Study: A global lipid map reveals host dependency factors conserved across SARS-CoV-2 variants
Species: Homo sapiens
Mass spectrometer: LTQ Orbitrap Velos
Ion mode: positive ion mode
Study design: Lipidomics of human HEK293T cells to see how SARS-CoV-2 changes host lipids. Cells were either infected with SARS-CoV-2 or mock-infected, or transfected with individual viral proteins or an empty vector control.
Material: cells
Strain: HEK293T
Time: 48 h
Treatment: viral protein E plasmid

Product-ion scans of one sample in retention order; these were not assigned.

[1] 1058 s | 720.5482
- 184.054 = 23
- 184.074 = 1000
- 185.078 = 261
- 186.079 = 110
- 720.547 = 79

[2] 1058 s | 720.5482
- 184.023 = 1000
- 185.041 = 311
- 186.022 = 125
- 596.482 = 43
- 702.664 = 22

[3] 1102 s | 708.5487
- 184.075 = 1000
- 185.078 = 265
- 186.079 = 114

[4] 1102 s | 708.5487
- 184.052 = 1000
- 185.059 = 278
- 186.047 = 128

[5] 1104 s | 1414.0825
- 706.544 = 617
- 707.543 = 1000
- 708.525 = 579
- 720.570 = 97
- 721.562 = 146
- 722.595 = 85
- 889.687 = 34
- 890.603 = 70
- 891.631 = 52
- 1355.103 = 57

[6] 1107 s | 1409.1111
- 703.560 = 651
- 706.521 = 844
- 707.162 = 22
- 717.526 = 31
- 720.597 = 81
- 886.824 = 28
- 888.099 = 46
- 889.553 = 1000

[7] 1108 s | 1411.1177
- 686.770 = 23
- 703.531 = 375
- 704.573 = 530
- 705.541 = 273
- 706.556 = 489
- 707.560 = 811
- 708.516 = 487
- 718.838 = 21
- 720.823 = 48
- 721.713 = 47
- 887.503 = 36
- 888.435 = 37
- 889.561 = 465
- 890.596 = 1000
- 891.607 = 622
- 1351.922 = 21
- 1393.242 = 29

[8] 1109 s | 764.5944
- 184.010 = 1000
- 480.426 = 44
- 524.348 = 107
- 579.526 = 53
- 591.432 = 49
- 623.432 = 475
- 705.710 = 28
- 706.621 = 249
- 734.297 = 40
- 746.625 = 92

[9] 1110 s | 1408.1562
- 367.109 = 28
- 686.544 = 42
- 702.697 = 47
- 703.633 = 584
- 704.564 = 1000
- 705.676 = 528
- 717.682 = 26
- 718.755 = 55
- 719.720 = 35
- 885.110 = 34
- 885.978 = 72
- 886.803 = 265
- 887.674 = 637
- 888.625 = 582
- 1348.765 = 24

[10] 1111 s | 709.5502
- 184.075 = 1000
- 185.078 = 395
- 186.079 = 297
- 187.084 = 41
- 650.518 = 32

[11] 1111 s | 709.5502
- 184.030 = 1000
- 185.042 = 466
- 186.040 = 412
- 187.078 = 59
- 650.543 = 153

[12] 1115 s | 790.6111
- 184.021 = 687
- 262.277 = 106
- 506.477 = 22
- 524.373 = 78
- 526.142 = 28
- 579.759 = 21
- 591.646 = 51
- 603.669 = 25
- 604.627 = 66
- 605.594 = 490
- 606.294 = 20
- 610.536 = 184
- 612.805 = 31
- 617.699 = 33
- 628.734 = 93
- 649.492 = 1000
- 650.359 = 31
- 732.532 = 877
- 747.602 = 35
- 773.755 = 31

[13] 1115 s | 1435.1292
- 685.728 = 24
- 703.555 = 585
- 717.754 = 30
- 731.652 = 51
- 732.593 = 785
- 746.529 = 100
- 914.771 = 136
- 915.666 = 1000

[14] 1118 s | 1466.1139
- 732.614 = 625
- 733.621 = 1000
- 734.615 = 508
- 746.658 = 86
- 747.649 = 140
- 748.689 = 82
- 915.736 = 30
- 916.671 = 67
- 917.660 = 43
- 1407.158 = 44

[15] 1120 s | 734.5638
- 184.067 = 1000
- 185.067 = 274
- 186.074 = 104

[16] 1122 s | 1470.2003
- 720.683 = 22
- 732.536 = 799
- 737.780 = 61
- 738.643 = 560
- 746.521 = 90
- 752.720 = 35
- 913.871 = 24
- 915.529 = 1000
- 916.426 = 40

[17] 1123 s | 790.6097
- 184.025 = 727
- 524.321 = 57
- 605.568 = 132
- 649.504 = 172
- 731.740 = 53
- 732.551 = 1000

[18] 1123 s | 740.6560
- 184.074 = 1000
- 185.078 = 230
- 186.079 = 106

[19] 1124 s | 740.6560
- 184.048 = 1000
- 185.038 = 300
- 186.025 = 128
- 599.484 = 63
- 722.680 = 164

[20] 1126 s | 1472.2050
- 721.719 = 29
- 722.758 = 31
- 732.557 = 504
- 733.634 = 838
- 734.622 = 468
- 738.693 = 372
- 739.708 = 619
- 740.703 = 367
- 746.630 = 35
- 747.661 = 81
- 748.749 = 56
- 753.800 = 25
- 914.585 = 47
- 915.705 = 459
- 916.724 = 1000
- 917.785 = 610

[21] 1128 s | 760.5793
- 146.983 = 40
- 184.075 = 1000
- 185.078 = 232
- 186.079 = 87
- 577.567 = 265
- 701.560 = 89

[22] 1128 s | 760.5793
- 184.013 = 491
- 185.031 = 108
- 186.075 = 34
- 577.659 = 40
- 700.908 = 88
- 701.609 = 1000

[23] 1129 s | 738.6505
- 184.018 = 1000
- 185.011 = 170
- 721.638 = 129

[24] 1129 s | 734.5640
- 184.064 = 1000
- 185.053 = 285
- 186.069 = 118
- 482.456 = 44

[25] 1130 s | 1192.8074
- 259.204 = 96
- 689.217 = 122
- 745.439 = 70
- 783.400 = 70
- 785.364 = 110
- 787.500 = 100
- 801.418 = 98
- 802.106 = 46
- 838.767 = 105
- 839.454 = 35
- 841.430 = 98
- 843.578 = 123
- 893.779 = 45
- 895.168 = 175
- 895.901 = 52
- 897.643 = 364
- 899.733 = 160
- 949.447 = 40
- 951.319 = 67
- 989.590 = 299
- 1005.495 = 37
- 1006.507 = 153
- 1007.515 = 879
- 1009.316 = 34
- 1045.711 = 618
- 1060.979 = 37
- 1062.498 = 403
- 1063.581 = 901
- 1064.781 = 36
- 1101.751 = 412
- 1117.701 = 128
- 1118.496 = 372
- 1119.476 = 1000
- 1120.367 = 59
- 1135.813 = 44
- 1157.737 = 118

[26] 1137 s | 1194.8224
- 563.261 = 223
- 619.289 = 284
- 675.379 = 490
- 727.452 = 98
- 729.130 = 715
- 731.433 = 658
- 783.600 = 143
- 785.071 = 1000
- 785.893 = 52
- 786.686 = 22
- 787.509 = 124
- 838.595 = 24
- 839.761 = 208
- 841.147 = 941
- 843.529 = 116
- 895.371 = 66
- 896.034 = 50
- 897.134 = 484
- 899.594 = 130
- 952.069 = 31
- 953.261 = 99

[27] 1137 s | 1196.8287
- 163.113 = 50
- 205.124 = 60
- 219.176 = 595
- 220.179 = 268
- 415.177 = 137
- 416.181 = 116
- 471.242 = 58
- 472.245 = 66
- 527.310 = 54
- 528.310 = 56
- 563.231 = 724
- 564.234 = 1000
- 565.237 = 506
- 619.293 = 354
- 620.297 = 648
- 621.300 = 339
- 675.357 = 300
- 676.360 = 674
- 677.363 = 421
- 712.289 = 82
- 713.288 = 56
- 729.299 = 61
- 730.298 = 171
- 731.301 = 116
- 731.420 = 288
- 732.423 = 756
- 733.426 = 623
- 787.480 = 74
- 788.485 = 276
- 789.489 = 268
- 825.420 = 51
- 843.546 = 65
- 844.549 = 193
- 845.553 = 264
- 900.611 = 205
- 901.615 = 304

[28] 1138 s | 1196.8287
- 563.231 = 204
- 564.257 = 186
- 565.253 = 69
- 619.305 = 231
- 620.302 = 267
- 621.290 = 91
- 675.346 = 327
- 676.370 = 510
- 677.351 = 243
- 728.558 = 177
- 729.393 = 471
- 730.314 = 664
- 731.375 = 579
- 732.432 = 671
- 733.437 = 325
- 783.651 = 78
- 784.723 = 338
- 785.625 = 793
- 786.403 = 757
- 787.331 = 446
- 788.507 = 186
- 789.584 = 71
- 841.177 = 1000
- 842.343 = 891
- 843.359 = 536
- 844.564 = 145
- 895.912 = 81
- 896.995 = 203
- 897.641 = 189
- 898.355 = 528
- 899.448 = 255
- 900.682 = 136
- 901.730 = 91
- 953.853 = 111
- 954.849 = 72
- 955.650 = 73

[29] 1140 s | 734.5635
- 184.030 = 1000
- 185.046 = 273
- 186.047 = 110
- 482.327 = 31

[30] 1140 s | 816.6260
- 100.016 = 55
- 138.976 = 58
- 143.811 = 66
- 184.074 = 1000
- 190.171 = 58
- 313.267 = 73
- 348.320 = 67
- 416.130 = 65
- 438.418 = 61
- 443.381 = 63
- 462.833 = 68
- 631.485 = 67
- 631.579 = 139
- 753.448 = 71

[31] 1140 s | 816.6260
- 184.120 = 86
- 476.349 = 26
- 560.319 = 22
- 629.681 = 40
- 630.747 = 72
- 631.656 = 542
- 675.639 = 173
- 756.434 = 100
- 757.418 = 164
- 758.602 = 1000
- 759.228 = 65
- 770.666 = 20
- 798.785 = 55

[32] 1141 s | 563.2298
- 107.006 = 21
- 149.027 = 225
- 159.040 = 232
- 161.051 = 70
- 171.060 = 175
- 185.154 = 49
- 187.057 = 42
- 189.043 = 87
- 201.042 = 237
- 203.118 = 29
- 213.066 = 168
- 219.081 = 86
- 231.083 = 361
- 249.087 = 420
- 265.137 = 22
- 267.170 = 24
- 297.102 = 70
- 307.095 = 52
- 349.131 = 66
- 367.120 = 67
- 379.154 = 187
- 397.154 = 395
- 413.184 = 27
- 415.155 = 161
- 457.166 = 1000
- 545.309 = 33

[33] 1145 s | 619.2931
- 147.116 = 27
- 149.012 = 107
- 159.040 = 74
- 163.141 = 139
- 171.048 = 68
- 189.018 = 34
- 201.074 = 109
- 205.096 = 271
- 213.058 = 87
- 231.064 = 152
- 249.096 = 175
- 257.211 = 36
- 269.195 = 34
- 287.137 = 91
- 297.184 = 25
- 305.131 = 98
- 341.307 = 28
- 342.367 = 35
- 349.152 = 53
- 379.171 = 98
- 397.175 = 229
- 415.138 = 69
- 435.218 = 54
- 453.222 = 146
- 457.184 = 1000
- 471.193 = 60
- 513.234 = 251
- 545.217 = 26
- 563.254 = 158
- 601.244 = 31

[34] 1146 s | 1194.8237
- 563.288 = 234
- 619.366 = 319
- 675.418 = 501
- 727.344 = 53
- 728.208 = 131
- 729.264 = 698
- 731.473 = 723
- 783.306 = 82
- 784.692 = 608
- 785.465 = 554
- 786.715 = 34
- 787.547 = 138
- 838.576 = 30
- 839.382 = 83
- 841.011 = 1000
- 842.106 = 40
- 843.606 = 134
- 895.051 = 23
- 896.980 = 625
- 899.613 = 136
- 951.641 = 21
- 953.005 = 76
- 953.670 = 40

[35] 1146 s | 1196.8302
- 149.061 = 59
- 219.176 = 653
- 220.179 = 276
- 324.019 = 62
- 415.176 = 132
- 416.180 = 83
- 423.301 = 50
- 472.244 = 91
- 491.489 = 70
- 527.299 = 47
- 563.232 = 767
- 564.233 = 1000
- 565.237 = 532
- 619.295 = 325
- 620.297 = 569
- 621.302 = 316
- 675.355 = 271
- 676.360 = 686
- 677.366 = 463
- 730.302 = 173
- 731.303 = 107
- 731.417 = 235
- 732.423 = 757
- 733.427 = 565
- 768.661 = 51
- 787.481 = 84
- 788.482 = 290
- 789.488 = 319
- 825.433 = 89
- 843.540 = 67
- 844.544 = 242
- 845.554 = 319
- 877.913 = 48
- 900.610 = 137
- 901.616 = 384
- 923.090 = 50

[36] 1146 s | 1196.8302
- 563.236 = 132
- 564.312 = 210
- 565.303 = 63
- 619.257 = 154
- 620.284 = 276
- 621.316 = 144
- 675.411 = 238
- 676.375 = 487
- 677.340 = 220
- 728.183 = 93
- 729.197 = 530
- 730.261 = 751
- 731.310 = 641
- 732.421 = 683
- 733.430 = 405
- 784.127 = 137
- 785.199 = 561
- 786.202 = 1000
- 787.201 = 718
- 788.408 = 141
- 789.469 = 122
- 839.955 = 134
- 840.672 = 125
- 841.590 = 816
- 842.376 = 525
- 843.185 = 629
- 844.457 = 162
- 845.640 = 98
- 896.764 = 140
- 897.632 = 306
- 898.562 = 384
- 899.496 = 237
- 900.542 = 104
- 901.590 = 116
- 954.249 = 127
- 955.289 = 69

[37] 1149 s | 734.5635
- 184.049 = 1000
- 185.052 = 272
- 186.027 = 125
- 478.316 = 26

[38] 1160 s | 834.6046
- 184.049 = 1000
- 522.411 = 30
- 552.453 = 23
- 747.565 = 468
- 748.593 = 21
- 774.554 = 105
- 775.671 = 49

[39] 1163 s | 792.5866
- 184.034 = 1000
- 185.038 = 217
- 186.008 = 45
- 481.456 = 20
- 550.450 = 39
- 551.366 = 100
- 552.368 = 56
- 609.603 = 28
- 651.567 = 29
- 733.522 = 109

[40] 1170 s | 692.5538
- 184.069 = 1000
- 185.060 = 285
- 186.059 = 116
- 451.326 = 43
- 452.312 = 36
